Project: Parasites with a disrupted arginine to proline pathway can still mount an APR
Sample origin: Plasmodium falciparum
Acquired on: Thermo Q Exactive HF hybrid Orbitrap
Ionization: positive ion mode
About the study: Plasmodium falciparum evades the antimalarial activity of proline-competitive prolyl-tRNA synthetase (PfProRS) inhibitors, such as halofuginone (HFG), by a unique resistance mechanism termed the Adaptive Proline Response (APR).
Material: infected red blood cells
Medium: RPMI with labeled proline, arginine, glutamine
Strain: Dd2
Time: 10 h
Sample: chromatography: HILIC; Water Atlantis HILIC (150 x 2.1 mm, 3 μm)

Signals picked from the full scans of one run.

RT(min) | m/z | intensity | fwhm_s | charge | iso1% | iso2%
1.91 | 650.644 | 7.6e5 | 4 | - | - | -
1.91 | 78.068 | 6.5e5 | 3 | - | - | -
1.91 | 699.602 | 5.3e5 | 6 | 1 | 58 | -
1.91 | 329.149 | 4.1e5 | 4 | - | - | -
1.91 | 78.068 | 4.0e5 | 3 | - | - | -
1.91 | 175.402 | 3.7e5 | 3 | - | - | -
1.91 | 77.956 | 1.3e6 | 3 | - | - | -
1.92 | 267.171 | 2.9e6 | 3 | 1 | 15 | -
1.92 | 211.109 | 6.4e5 | 3 | - | - | -
1.92 | 284.294 | 4.4e5 | 5 | - | - | -
1.93 | 646.612 | 2.5e6 | 3 | 1 | 46 | -
1.93 | 630.617 | 1.9e6 | 3 | 1 | 47 | 5
1.93 | 628.601 | 9.7e5 | 3 | 1 | 42 | -
1.93 | 156.138 | 8.0e5 | 3 | 1 | 14 | -
1.93 | 747.679 | 6.4e5 | 4 | 1 | 29 | -
1.93 | 620.596 | 5.8e5 | 2 | 1 | 47 | -
1.93 | 174.149 | 5.5e5 | 3 | 1 | 12 | -
1.93 | 651.648 | 4.5e5 | 3 | - | - | -
1.93 | 622.612 | 5.7e5 | 3 | 1 | 51 | -
1.93 | 139.075 | 3.6e5 | 6 | - | - | -
1.94 | 401.340 | 5.0e5 | 3 | 1 | 26 | -
1.94 | 195.138 | 3.9e5 | 7 | - | - | -
1.96 | 568.565 | 1.3e6 | 3 | 1 | 40 | 8
1.96 | 566.550 | 7.8e5 | 3 | 1 | 36 | -
1.96 | 123.081 | 6.2e5 | 9 | - | - | -
1.96 | 269.128 | 5.7e5 | 8 | - | - | -
1.96 | 133.065 | 5.5e5 | 4 | - | - | -
1.96 | 354.284 | 3.3e5 | 3 | - | - | -
1.97 | 115.075 | 6.6e5 | 5 | - | - | -
1.97 | 375.154 | 5.7e5 | 2 | - | - | -
1.97 | 100.076 | 2.6e6 | 14 | - | - | -
1.97 | 196.170 | 2.9e6 | 14 | - | - | -
1.97 | 536.503 | 3.4e5 | 3 | 1 | 48 | -
1.98 | 520.508 | 2.0e6 | 2 | 1 | 36 | -
1.98 | 186.221 | 1.3e6 | 8 | - | - | -
1.98 | 163.075 | 9.2e5 | 4 | 1 | 14 | -
1.98 | 540.535 | 8.1e5 | 3 | 1 | 37 | -
1.98 | 239.127 | 7.4e5 | 3 | 1 | 13 | -
1.98 | 723.599 | 3.3e5 | 3 | - | - | -
1.98 | 107.085 | 2.0e6 | 2 | 1 | 8 | -
1.98 | 102.128 | 1.9e6 | 1 | 1 | 9 | -
1.98 | 91.054 | 1.8e6 | 2 | 1 | 7 | -
1.98 | 282.141 | 1.5e6 | 4 | - | - | -
1.98 | 488.300 | 9.9e5 | 4 | 1 | 33 | -
1.98 | 105.070 | 4.5e5 | 3 | - | - | -
1.98 | 296.120 | 4.0e5 | 3 | - | - | -
1.98 | 115.066 | 3.4e5 | 5 | - | - | -
1.98 | 124.089 | 3.4e5 | 2 | - | - | -
1.98 | 416.197 | 3.3e5 | 4 | - | - | -
1.98 | 104.053 | 3.2e5 | 4 | - | - | -
1.98 | 453.166 | 3.1e5 | 4 | 1 | 39 | -
1.99 | 147.065 | 3.9e5 | 2 | - | - | -
2.00 | 397.200 | 2.3e6 | 4 | 1 | 25 | 4
2.00 | 295.117 | 2.0e6 | 4 | - | - | -
2.00 | 125.090 | 1.6e6 | 2 | - | - | -
2.00 | 103.801 | 1.5e6 | 4 | - | - | -
2.00 | 103.802 | 1.3e6 | 4 | - | - | -
2.00 | 438.196 | 1.2e6 | 4 | 1 | 15 | -
2.00 | 108.058 | 8.1e5 | 4 | - | - | -
2.00 | 637.623 | 8.0e5 | 4 | 1 | 47 | -
2.00 | 118.065 | 7.8e5 | 40 | 1 | 13 | -
2.00 | 108.059 | 6.6e5 | 4 | - | - | -
2.00 | 117.070 | 3.7e5 | 4 | - | - | -
2.00 | 104.052 | 3.6e5 | 4 | - | - | -
2.00 | 279.122 | 3.2e5 | 4 | - | - | -
2.01 | 196.169 | 2.9e6 | 2 | - | - | -
2.01 | 244.190 | 2.1e6 | 3 | - | - | -
2.01 | 133.065 | 1.1e6 | 4 | 1 | 12 | -
2.01 | 261.242 | 3.7e5 | 3 | - | - | -
2.01 | 173.132 | 3.6e5 | 5 | - | - | -
2.02 | 158.027 | 1.0e6 | 26 | - | - | -
2.02 | 431.383 | 4.5e5 | 4 | - | - | -
2.02 | 100.075 | 3.0e6 | 3 | 1 | 7 | -
2.03 | 208.169 | 9.5e5 | 4 | 1 | 15 | -
2.03 | 209.153 | 8.5e5 | 3 | - | - | -
2.03 | 191.143 | 4.6e5 | 3 | - | - | -
2.03 | 420.346 | 4.2e5 | 2 | - | - | -
2.03 | 91.054 | 1.0e6 | 1 | - | - | -
2.03 | 247.226 | 8.9e5 | 3 | 1 | 19 | -
2.04 | 123.081 | 7.7e5 | 1 | - | - | -
2.04 | 74.096 | 1.0e6 | 1 | - | - | -
2.05 | 443.205 | 4.1e5 | 4 | 1 | 22 | -
2.05 | 310.060 | 3.0e6 | 4 | 1 | 5 | -
2.05 | 192.138 | 2.7e6 | 3 | 1 | 14 | -
2.05 | 237.992 | 9.5e5 | 4 | - | - | -
2.05 | 223.976 | 6.6e5 | 4 | - | - | -
2.05 | 91.054 | 5.7e5 | 2 | - | - | -
2.05 | 501.988 | 4.4e5 | 3 | - | - | -
2.05 | 283.050 | 4.3e5 | 4 | - | - | -
2.05 | 266.000 | 4.1e5 | 4 | - | - | -
2.05 | 125.084 | 3.2e5 | 28 | - | - | -
2.06 | 364.341 | 3.5e5 | 3 | - | - | -
2.06 | 390.312 | 3.8e5 | 3 | 1 | 24 | 35
2.07 | 354.336 | 1.5e6 | 3 | 1 | 22 | -
2.07 | 284.294 | 1.1e6 | 3 | - | - | -
2.07 | 120.089 | 6.2e5 | 2 | - | - | -
2.07 | 565.565 | 5.5e5 | 3 | 1 | 39 | -
2.07 | 338.092 | 5.4e5 | 4 | - | - | -
2.07 | 256.117 | 4.4e5 | 2 | - | - | -
2.07 | 191.164 | 3.7e5 | 2 | - | - | -
2.07 | 249.206 | 1.2e6 | 2 | 1 | 14 | -
2.07 | 474.248 | 6.7e5 | 2 | 1 | 30 | -
2.07 | 350.325 | 5.8e5 | 2 | 1 | 16 | -
2.07 | 333.299 | 3.4e5 | 2 | - | - | -
2.08 | 277.200 | 1.3e6 | 2 | 1 | 19 | -
2.08 | 74.096 | 1.2e6 | 4 | - | - | -
2.08 | 171.138 | 1.2e6 | 2 | 1 | 11 | -
2.08 | 294.227 | 8.8e5 | 2 | 1 | 19 | -
2.08 | 352.320 | 2.9e6 | 3 | 1 | 28 | -
2.08 | 228.232 | 1.1e6 | 2 | 1 | 15 | -
2.08 | 336.310 | 1.1e6 | 2 | 1 | 20 | -
2.08 | 717.612 | 1.0e6 | 3 | 1 | 42 | -
2.08 | 319.283 | 7.5e5 | 2 | 1 | 22 | -
2.08 | 537.535 | 4.2e5 | 3 | 1 | 31 | -
2.08 | 149.060 | 3.2e5 | 3 | - | - | -
2.08 | 445.185 | 1.2e6 | 3 | 1 | 28 | -
2.08 | 225.148 | 7.9e5 | 4 | 1 | 15 | -
2.08 | 307.247 | 5.2e5 | 2 | - | - | -
2.08 | 305.268 | 3.4e5 | 3 | - | - | -
2.09 | 462.211 | 1.1e6 | 3 | 1 | 28 | -
2.09 | 256.263 | 5.4e5 | 3 | 1 | 21 | -
2.09 | 322.294 | 5.0e5 | 2 | - | - | -
2.09 | 464.430 | 4.0e5 | 2 | - | - | -
2.09 | 194.154 | 3.6e5 | 97 | - | - | -
2.09 | 291.252 | 1.7e6 | 2 | 1 | 16 | -
2.09 | 308.279 | 1.5e6 | 2 | 1 | 15 | -
2.09 | 109.101 | 6.3e5 | 4 | - | - | -
2.09 | 75.737 | 4.8e5 | 2 | - | - | -
2.10 | 233.174 | 7.9e5 | 2 | - | - | -
2.10 | 141.091 | 4.2e5 | 5 | - | - | -
2.10 | 221.138 | 4.0e5 | 2 | - | - | -
2.10 | 400.305 | 3.6e5 | 2 | - | - | -
2.10 | 336.325 | 1.5e6 | 2 | 1 | 23 | -
2.10 | 101.060 | 9.1e5 | 2 | - | - | -
2.10 | 380.336 | 8.1e5 | 2 | 1 | 24 | -
2.10 | 153.077 | 7.9e5 | 5 | - | - | -
2.10 | 476.264 | 7.5e5 | 1 | 1 | 25 | -
2.10 | 424.362 | 7.5e5 | 2 | - | - | -
2.10 | 166.086 | 7.5e5 | 2 | - | - | -
2.10 | 394.352 | 7.0e5 | 2 | 1 | 22 | -
2.10 | 235.190 | 6.9e5 | 2 | - | - | -
2.10 | 279.180 | 6.7e5 | 2 | - | - | -
2.10 | 235.154 | 6.6e5 | 2 | - | - | -
2.10 | 368.263 | 6.5e5 | 2 | - | - | -
2.10 | 200.201 | 6.1e5 | 2 | - | - | -
2.10 | 438.378 | 5.8e5 | 2 | 1 | 25 | -
2.10 | 121.101 | 4.7e5 | 3 | - | - | -
2.10 | 277.237 | 4.4e5 | 2 | - | - | -
2.10 | 186.185 | 4.0e5 | 2 | - | - | -
2.10 | 512.239 | 3.7e5 | 2 | - | - | -
2.10 | 354.248 | 3.6e5 | 2 | - | - | -
2.10 | 310.222 | 3.5e5 | 2 | - | - | -
2.10 | 408.367 | 3.5e5 | 2 | - | - | -
2.10 | 294.263 | 3.3e5 | 2 | - | - | -
2.10 | 558.243 | 3.3e5 | 2 | - | - | -
2.10 | 306.242 | 3.2e5 | 2 | - | - | -
2.10 | 137.096 | 3.2e5 | 7 | - | - | -
2.10 | 452.394 | 3.2e5 | 2 | - | - | -
2.11 | 328.320 | 2.9e6 | 2 | 1 | 20 | -
2.11 | 448.232 | 2.8e6 | 2 | 1 | 26 | -
2.11 | 279.093 | 2.6e6 | 2 | 1 | 18 | -
2.11 | 183.078 | 2.5e6 | 2 | 1 | 6 | -
2.11 | 326.305 | 2.4e6 | 2 | 1 | 25 | -
2.11 | 172.169 | 2.4e6 | 2 | 1 | 12 | -
2.11 | 297.132 | 2.3e6 | 5 | 1 | 17 | -
2.11 | 431.205 | 2.3e6 | 2 | 1 | 25 | -
2.11 | 195.088 | 2.3e6 | 7 | 1 | 9 | -
2.11 | 315.133 | 1.5e6 | 3 | 1 | 26 | -
2.11 | 123.081 | 1.3e6 | 5 | - | - | -
2.11 | 293.195 | 1.0e6 | 2 | 1 | 13 | 13
2.11 | 377.170 | 8.2e5 | 2 | 1 | 20 | -
2.11 | 282.278 | 6.9e5 | 2 | 1 | 19 | -
2.11 | 97.065 | 6.9e5 | 5 | - | - | -
2.11 | 95.085 | 5.5e5 | 3 | - | - | -
2.11 | 155.106 | 5.3e5 | 3 | - | - | -
2.11 | 375.154 | 5.3e5 | 2 | - | - | -
2.11 | 329.149 | 5.2e5 | 2 | 1 | 21 | -
2.11 | 345.144 | 5.0e5 | 2 | - | - | -
2.11 | 298.273 | 4.9e5 | 2 | - | - | -
2.11 | 251.164 | 4.8e5 | 3 | - | - | -
2.11 | 324.289 | 4.7e5 | 2 | - | - | -
2.11 | 361.175 | 4.2e5 | 2 | 1 | 28 | -
2.11 | 283.143 | 3.9e5 | 2 | - | - | -
2.11 | 347.159 | 3.8e5 | 2 | - | - | -
2.11 | 212.092 | 3.8e5 | 4 | - | - | -
2.11 | 370.331 | 3.7e5 | 2 | - | - | -
2.11 | 343.187 | 3.4e5 | 2 | - | - | -
2.11 | 155.047 | 3.3e5 | 2 | - | - | -
2.11 | 178.086 | 3.2e5 | 2 | - | - | -
2.11 | 508.457 | 3.2e5 | 2 | - | - | -
2.11 | 244.190 | 2.8e6 | 2 | 1 | 13 | -
2.11 | 255.112 | 2.7e6 | 2 | - | - | -
2.11 | 301.118 | 2.5e6 | 2 | 1 | 18 | -
2.11 | 171.149 | 2.0e6 | 10 | 1 | 9 | -
2.11 | 333.144 | 1.2e6 | 2 | 1 | 23 | -
2.11 | 214.180 | 1.1e6 | 2 | 1 | 11 | -
2.11 | 181.026 | 9.1e5 | 2 | - | - | -
2.11 | 172.133 | 8.5e5 | 4 | - | - | -
2.11 | 107.070 | 7.4e5 | 2 | - | - | -
2.11 | 183.101 | 6.5e5 | 8 | - | - | -
2.11 | 167.107 | 5.8e5 | 5 | - | - | -
2.11 | 212.164 | 5.3e5 | 2 | - | - | -
2.11 | 209.117 | 5.1e5 | 2 | - | - | -
2.11 | 361.138 | 4.9e5 | 3 | 1 | 26 | -
2.11 | 169.086 | 4.7e5 | 4 | - | - | -
2.11 | 153.091 | 4.7e5 | 7 | - | - | -
2.11 | 211.169 | 4.6e5 | 2 | - | - | -
2.11 | 242.211 | 4.4e5 | 2 | - | - | -
2.11 | 193.159 | 4.2e5 | 2 | - | - | -
2.11 | 280.263 | 4.2e5 | 5 | - | - | -
2.11 | 447.200 | 4.1e5 | 2 | - | - | -
2.11 | 258.097 | 4.1e5 | 2 | - | - | -
2.11 | 377.044 | 3.9e5 | 2 | - | - | -
2.11 | 224.091 | 3.9e5 | 2 | - | - | -
2.11 | 316.284 | 3.5e5 | 2 | - | - | -
2.11 | 391.149 | 3.5e5 | 2 | - | - | -
2.11 | 302.268 | 3.5e5 | 2 | - | - | -
2.11 | 111.080 | 3.3e5 | 7 | - | - | -
2.11 | 348.289 | 3.2e5 | 2 | - | - | -
2.12 | 188.957 | 1.1e6 | 3 | - | - | -
2.12 | 603.534 | 1.1e6 | 2 | 1 | 48 | -
2.12 | 577.518 | 5.4e5 | 3 | 1 | 44 | -
2.12 | 229.143 | 4.3e5 | 2 | - | - | -
2.12 | 89.060 | 4.2e5 | 2 | - | - | -
2.12 | 601.518 | 8.1e5 | 2 | 1 | 49 | -
2.12 | 599.503 | 4.3e5 | 2 | 1 | 38 | -
2.12 | 147.931 | 1.6e6 | 3 | - | - | -
2.12 | 149.931 | 1.5e6 | 3 | - | - | -
2.12 | 211.133 | 1.1e6 | 7 | - | - | -
2.12 | 190.957 | 1.1e6 | 3 | - | - | -
2.12 | 313.273 | 7.7e5 | 3 | 1 | 21 | -
2.12 | 575.502 | 4.4e5 | 3 | - | - | -
2.12 | 217.107 | 4.1e5 | 3 | - | - | -
2.12 | 647.194 | 4.1e5 | 4 | 2 | 70 | -
2.14 | 339.288 | 6.5e5 | 4 | - | - | -
2.15 | 250.987 | 1.9e6 | 3 | - | - | -
2.15 | 158.027 | 1.8e6 | 3 | - | - | -
2.15 | 207.159 | 1.3e6 | 8 | - | - | -
2.15 | 728.168 | 8.4e5 | 5 | - | - | -
2.15 | 229.143 | 3.5e5 | 7 | - | - | -
2.15 | 141.000 | 6.8e5 | 12 | - | - | -
2.16 | 729.171 | 3.5e5 | 5 | - | - | -
2.17 | 216.085 | 8.8e5 | 13 | - | - | -
2.17 | 236.114 | 3.8e5 | 11 | - | - | -
2.17 | 166.097 | 3.6e5 | 14 | - | - | -
2.19 | 446.053 | 8.2e5 | 11 | - | - | -
2.19 | 336.052 | 7.4e5 | 10 | - | - | -
2.19 | 499.056 | 4.9e5 | 9 | - | - | -
2.19 | 709.071 | 3.5e5 | 9 | - | - | -
2.19 | 717.059 | 3.4e5 | 9 | - | - | -
2.19 | 444.056 | 8.1e5 | 10 | - | - | -
2.19 | 713.065 | 7.6e5 | 9 | 1 | 11 | 85
2.19 | 711.068 | 6.3e5 | 10 | 1 | 10 | -
2.19 | 448.050 | 5.4e5 | 10 | - | - | -
2.19 | 177.043 | 4.9e5 | 10 | - | - | -
2.19 | 285.046 | 4.2e5 | 12 | - | - | -
2.19 | 501.053 | 4.1e5 | 5 | - | - | -
2.19 | 393.049 | 3.5e5 | 6 | - | - | -
2.19 | 497.059 | 3.5e5 | 10 | - | - | -
2.19 | 287.043 | 3.2e5 | 10 | - | - | -
2.20 | 391.052 | 3.4e5 | 10 | - | - | -
2.20 | 250.987 | 2.4e6 | 4 | - | - | -
2.20 | 338.049 | 1.4e6 | 10 | - | - | -
2.20 | 340.046 | 1.1e6 | 12 | - | - | -
2.20 | 187.225 | 9.1e5 | 5 | - | - | -
2.20 | 179.040 | 4.9e5 | 12 | - | - | -
2.20 | 342.043 | 4.5e5 | 12 | - | - | -
2.22 | 211.133 | 6.7e5 | 4 | - | - | -
2.23 | 250.987 | 2.8e6 | 2 | - | - | -
2.25 | 100.075 | 2.9e6 | 4 | - | - | -
2.26 | 119.086 | 3.2e5 | 1 | - | - | -
2.27 | 125.090 | 1.2e6 | 1 | 1 | 4 | -
2.27 | 158.027 | 1.2e6 | 13 | - | - | -
2.29 | 100.075 | 3.0e6 | 5 | - | - | -
2.29 | 119.086 | 3.4e5 | 2 | - | - | -
2.29 | 250.987 | 2.9e6 | 3 | - | - | -
2.29 | 171.149 | 8.8e5 | 5 | - | - | -
2.30 | 250.987 | 3.0e6 | 2 | - | - | -
2.30 | 119.086 | 3.8e5 | 2 | - | - | -
2.31 | 74.096 | 6.4e5 | 7 | - | - | -
2.37 | 460.268 | 5.9e5 | 9 | 1 | 28 | -
2.37 | 119.086 | 4.9e5 | 8 | - | - | -
2.37 | 701.617 | 3.3e5 | 8 | 1 | 54 | -
2.38 | 100.075 | 3.0e6 | 1 | - | - | -
2.39 | 186.221 | 2.1e6 | 3 | - | - | -
2.41 | 265.003 | 1.6e6 | 8 | - | - | -
2.42 | 163.133 | 7.3e5 | 3 | - | - | -
2.42 | 125.084 | 3.2e5 | 4 | - | - | -
2.43 | 195.088 | 1.6e6 | 2 | - | - | -
2.46 | 163.133 | 7.4e5 | 5 | - | - | -
2.46 | 153.077 | 7.2e5 | 4 | - | - | -
2.47 | 74.096 | 7.1e5 | 2 | - | - | -
2.48 | 195.088 | 2.5e6 | 3 | - | - | -
2.48 | 153.077 | 8.7e5 | 1 | - | - | -
2.50 | 153.077 | 9.4e5 | 1 | 1 | 7 | -
2.51 | 195.088 | 2.9e6 | 3 | 1 | 9 | -
2.51 | 102.128 | 2.0e6 | 30 | - | - | -
2.51 | 153.077 | 9.5e5 | 3 | 1 | 7 | -
2.51 | 74.096 | 7.6e5 | 3 | - | - | -
2.52 | 207.159 | 1.9e6 | 1 | - | - | -
2.52 | 199.180 | 1.7e6 | 2 | 1 | 11 | -
2.52 | 301.117 | 1.7e6 | 5 | 1 | 16 | -
2.52 | 226.180 | 1.5e6 | 1 | - | - | -
2.52 | 244.190 | 1.3e6 | 1 | - | - | -
2.52 | 172.169 | 1.2e6 | 2 | 1 | 11 | -
2.52 | 333.143 | 8.3e5 | 7 | 1 | 15 | -
2.52 | 315.133 | 6.6e5 | 2 | 1 | 18 | -
2.52 | 183.078 | 5.5e5 | 2 | 1 | 7 | -
2.52 | 448.232 | 3.9e5 | 3 | 1 | 23 | -
2.52 | 681.648 | 1.0e6 | 2 | 1 | 48 | 11
2.52 | 328.320 | 9.5e5 | 2 | 1 | 20 | -
2.52 | 211.169 | 3.5e5 | 2 | 1 | 15 | -
2.52 | 193.159 | 3.4e5 | 2 | 1 | 13 | -
2.53 | 326.304 | 7.7e5 | 2 | 1 | 24 | -
2.53 | 300.289 | 1.6e6 | 2 | 1 | 17 | -
2.53 | 214.180 | 1.3e6 | 2 | 1 | 12 | -
2.53 | 211.133 | 7.0e5 | 3 | 1 | 12 | -
2.54 | 226.180 | 2.6e6 | 2 | 1 | 13 | -
2.54 | 244.190 | 2.2e6 | 2 | 1 | 16 | -
2.54 | 131.107 | 4.0e5 | 3 | 1 | 8 | 12
2.54 | 224.185 | 4.0e5 | 3 | - | - | -
2.54 | 229.143 | 3.1e5 | 3 | 1 | 17 | -
2.55 | 199.188 | 1.6e6 | 2 | - | - | -
2.55 | 201.232 | 7.4e5 | 8 | - | - | -
2.55 | 279.093 | 9.6e5 | 3 | 1 | 19 | -
2.55 | 212.164 | 3.4e5 | 4 | 1 | 15 | -
2.56 | 158.027 | 9.9e5 | 10 | - | - | -
2.56 | 216.085 | 5.9e5 | 10 | - | - | -
2.58 | 197.173 | 4.2e5 | 12 | - | - | -
2.58 | 186.221 | 2.6e6 | 6 | - | - | -
2.58 | 171.149 | 8.7e5 | 3 | - | - | -
2.58 | 153.077 | 6.8e5 | 6 | - | - | -
2.59 | 74.096 | 7.8e5 | 5 | 1 | 6 | -
2.60 | 207.159 | 6.4e5 | 2 | - | - | -
2.62 | 102.091 | 3.5e5 | 4 | - | - | -
2.63 | 74.096 | 8.7e5 | 7 | - | - | -
2.64 | 118.065 | 4.7e5 | 17 | - | - | -
2.64 | 102.091 | 3.4e5 | 3 | - | - | -
2.65 | 361.138 | 3.3e5 | 17 | - | - | -
2.66 | 186.221 | 2.9e6 | 6 | - | - | -
2.67 | 172.133 | 6.6e5 | 5 | 1 | 10 | -
2.67 | 201.232 | 5.1e5 | 11 | - | - | -
2.69 | 172.133 | 6.1e5 | 2 | - | - | -
2.72 | 195.088 | 1.8e6 | 4 | - | - | -
2.72 | 186.222 | 3.0e6 | 3 | - | - | -
2.72 | 172.133 | 5.4e5 | 1 | - | - | -
2.74 | 100.075 | 3.0e6 | 3 | - | - | -
2.75 | 216.085 | 5.5e5 | 18 | - | - | -
2.75 | 195.088 | 2.0e6 | 1 | - | - | -
2.75 | 179.128 | 4.0e5 | 3 | - | - | -
2.76 | 651.144 | 6.1e5 | 15 | - | - | -
2.77 | 250.987 | 2.4e6 | 5 | - | - | -
2.77 | 652.152 | 1.3e6 | 11 | 1 | 35 | 27
2.77 | 153.077 | 7.0e5 | 11 | - | - | -
2.77 | 697.209 | 6.4e5 | 11 | 1 | 46 | 29
2.77 | 614.180 | 5.8e5 | 12 | 1 | 41 | -
2.77 | 667.183 | 3.8e5 | 10 | 1 | 38 | -
2.77 | 196.169 | 2.9e6 | 4 | 1 | 14 | -
2.77 | 74.096 | 7.2e5 | 6 | - | - | -
2.79 | 100.075 | 3.0e6 | 3 | - | - | -
2.80 | 125.090 | 1.6e6 | 1 | - | - | -
2.80 | 251.185 | 9.2e5 | 13 | - | - | -
2.81 | 158.027 | 8.1e5 | 1 | - | - | -
2.81 | 179.128 | 6.7e5 | 4 | - | - | -
2.83 | 100.075 | 2.9e6 | 2 | - | - | -
2.83 | 250.987 | 2.8e6 | 4 | - | - | -
2.84 | 158.027 | 9.6e5 | 3 | - | - | -
2.85 | 171.149 | 5.6e5 | 2 | - | - | -
2.88 | 153.077 | 5.6e5 | 2 | - | - | -
2.88 | 171.149 | 4.7e5 | 1 | - | - | -
2.89 | 158.027 | 1.0e6 | 3 | - | - | -
2.90 | 100.075 | 3.0e6 | 4 | - | - | -
2.90 | 179.128 | 8.0e5 | 10 | - | - | -
2.90 | 74.096 | 6.1e5 | 3 | - | - | -
2.91 | 195.087 | 1.6e6 | 4 | - | - | -
2.91 | 193.143 | 7.0e5 | 13 | - | - | -
2.91 | 250.987 | 2.9e6 | 1 | - | - | -
2.91 | 171.149 | 4.6e5 | 2 | - | - | -
2.93 | 195.088 | 1.6e6 | 1 | - | - | -
2.93 | 74.096 | 6.0e5 | 4 | - | - | -
2.95 | 100.075 | 3.0e6 | 4 | - | - | -
2.95 | 195.087 | 1.7e6 | 2 | - | - | -
2.95 | 309.226 | 5.2e5 | 16 | 1 | 19 | -
2.98 | 158.027 | 9.9e5 | 4 | - | - | -
2.98 | 184.985 | 5.5e5 | 1 | - | - | -
2.98 | 216.085 | 5.3e5 | 5 | - | - | -
2.98 | 111.020 | 3.3e5 | 1 | - | - | -
3.00 | 195.088 | 1.7e6 | 1 | - | - | -
3.00 | 120.045 | 6.9e5 | 7 | - | - | -
3.00 | 74.060 | 3.8e5 | 2 | - | - | -
3.00 | 197.173 | 3.9e5 | 2 | - | - | -
3.00 | 158.027 | 8.6e5 | 1 | - | - | -
3.01 | 74.096 | 5.4e5 | 2 | - | - | -
3.02 | 74.060 | 4.7e5 | 1 | - | - | -
3.02 | 216.085 | 6.2e5 | 16 | - | - | -
3.03 | 197.173 | 4.0e5 | 2 | - | - | -
3.04 | 120.045 | 7.5e5 | 2 | - | - | -
3.05 | 195.088 | 1.8e6 | 3 | - | - | -
3.06 | 265.003 | 1.1e6 | 13 | - | - | -
3.06 | 74.060 | 5.8e5 | 4 | - | - | -
